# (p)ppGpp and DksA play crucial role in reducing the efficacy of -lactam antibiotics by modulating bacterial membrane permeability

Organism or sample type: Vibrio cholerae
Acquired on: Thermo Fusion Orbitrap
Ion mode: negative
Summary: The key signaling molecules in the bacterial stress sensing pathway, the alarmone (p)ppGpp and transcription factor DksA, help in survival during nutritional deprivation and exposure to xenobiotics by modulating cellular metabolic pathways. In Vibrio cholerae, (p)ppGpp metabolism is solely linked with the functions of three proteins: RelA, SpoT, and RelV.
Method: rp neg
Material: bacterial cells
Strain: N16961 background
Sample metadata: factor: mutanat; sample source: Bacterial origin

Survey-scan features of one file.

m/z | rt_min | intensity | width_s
238.9371 | 5.60 | 7.4e3 | 206
193.9519 | 5.60 | 4.2e3 | 37
387.8768 | 5.60 | 4.0e3 | 9
88.0120 | 5.60 | 3.1e3 | 23
133.0141 | 5.60 | 2.8e3 | 14
134.0471 | 5.63 | 3.1e4 | 39
152.9784 | 5.63 | 1.8e4 | 183
90.9953 | 5.63 | 1.2e4 | 18
172.0073 | 5.63 | 1.1e4 | 9
114.9896 | 5.63 | 9.5e3 | 11
196.0050 | 5.63 | 8.6e3 | 11
101.0065 | 5.63 | 4.8e3 | 7
289.9344 | 5.63 | 4.7e3 | 25
365.8889 | 5.63 | 4.2e3 | 75
211.9145 | 5.63 | 3.5e3 | 36
485.8872 | 5.63 | 3.1e3 | 9
229.0289 | 5.66 | 3.8e4 | 9
330.1673 | 5.66 | 7.4e3 | 9
400.9096 | 5.66 | 4.4e3 | 44
125.0243 | 5.66 | 3.5e3 | 20
181.9766 | 5.66 | 3.4e3 | 20
360.1779 | 5.69 | 3.6e4 | 7
136.8629 | 5.69 | 7.2e3 | 82
530.8668 | 5.69 | 5.7e3 | 30
306.9244 | 5.69 | 3.7e3 | 73
143.1076 | 5.69 | 3.3e3 | 14
198.9364 | 5.72 | 4.1e3 | 69
284.9248 | 5.72 | 3.2e3 | 23
385.8737 | 5.72 | 3.1e3 | 21
90.9525 | 5.72 | 3.0e3 | 7
90.9926 | 5.75 | 1.6e4 | 25
313.8808 | 5.75 | 4.1e3 | 20
146.9827 | 5.75 | 3.4e3 | 21
134.9878 | 5.75 | 3.0e3 | 16
96.9694 | 5.78 | 3.5e4 | 135
91.0140 | 5.78 | 1.5e4 | 7
392.8685 | 5.78 | 5.8e3 | 193
172.8320 | 5.78 | 5.7e3 | 213
126.9791 | 5.78 | 3.5e3 | 43
352.9122 | 5.78 | 3.1e3 | 20
136.8918 | 5.78 | 3.0e3 | 27
394.5296 | 5.81 | 3.5e4 | 9
307.8907 | 5.81 | 1.1e4 | 198
443.8656 | 5.81 | 1.0e4 | 160
456.8788 | 5.81 | 4.6e3 | 99
302.9911 | 5.81 | 4.1e3 | 50
91.0545 | 5.81 | 3.6e3 | 28
150.9986 | 5.81 | 3.5e3 | 16
150.9467 | 5.81 | 3.4e3 | 21
312.1931 | 5.84 | 1.7e4 | 11
472.2416 | 5.84 | 1.0e4 | 9
91.2346 | 5.84 | 4.7e3 | 16
245.8946 | 5.84 | 4.1e3 | 11
243.9470 | 5.84 | 3.9e3 | 76
154.9327 | 5.84 | 3.7e3 | 7
262.9119 | 5.84 | 3.6e3 | 50
102.9332 | 5.84 | 3.1e3 | 20
121.0293 | 5.87 | 2.3e4 | 140
192.9934 | 5.87 | 6.3e3 | 117
317.9515 | 5.87 | 3.8e3 | 18
124.0402 | 5.87 | 3.7e3 | 37
317.0067 | 5.87 | 3.5e3 | 14
241.8992 | 5.87 | 3.3e3 | 19
433.8371 | 5.87 | 3.3e3 | 27
329.8492 | 5.87 | 3.0e3 | 30
158.8466 | 5.87 | 2.5e3 | 20
203.8864 | 5.90 | 3.1e3 | 9
290.1148 | 5.93 | 8.8e3 | 7
197.8522 | 5.93 | 7.9e3 | 62
273.0343 | 5.93 | 7.3e3 | 7
361.8723 | 5.93 | 5.3e3 | 48
122.8940 | 5.93 | 3.3e3 | 36
159.1025 | 5.95 | 6.6e3 | 234
511.8530 | 5.95 | 6.2e3 | 145
91.2346 | 5.95 | 5.2e3 | 34
181.9766 | 5.95 | 4.0e3 | 25
92.0097 | 5.95 | 3.3e3 | 18
365.8494 | 5.95 | 3.2e3 | 25
218.9634 | 5.95 | 3.1e3 | 14
76.0119 | 5.95 | 2.7e3 | 27
138.0559 | 5.98 | 2.5e4 | 7
367.9067 | 5.98 | 6.3e3 | 163
420.8413 | 5.98 | 4.1e3 | 16
163.9287 | 5.98 | 3.7e3 | 52
303.8963 | 5.98 | 2.6e3 | 30
403.8788 | 6.01 | 4.8e3 | 18
133.0141 | 6.01 | 4.7e3 | 46
576.8641 | 6.01 | 3.2e3 | 11
85.0293 | 6.01 | 3.1e3 | 12
498.9159 | 6.01 | 3.1e3 | 21
139.0763 | 6.04 | 2.6e4 | 18
232.1191 | 6.04 | 7.9e3 | 7
174.8289 | 6.04 | 4.3e3 | 19
222.9499 | 6.04 | 4.0e3 | 12
127.0011 | 6.04 | 3.7e3 | 19
126.8809 | 6.04 | 3.3e3 | 12
127.0763 | 6.04 | 3.0e3 | 9
321.9046 | 6.04 | 2.9e3 | 19
130.9440 | 6.07 | 3.3e4 | 23
259.1301 | 6.07 | 2.6e4 | 9
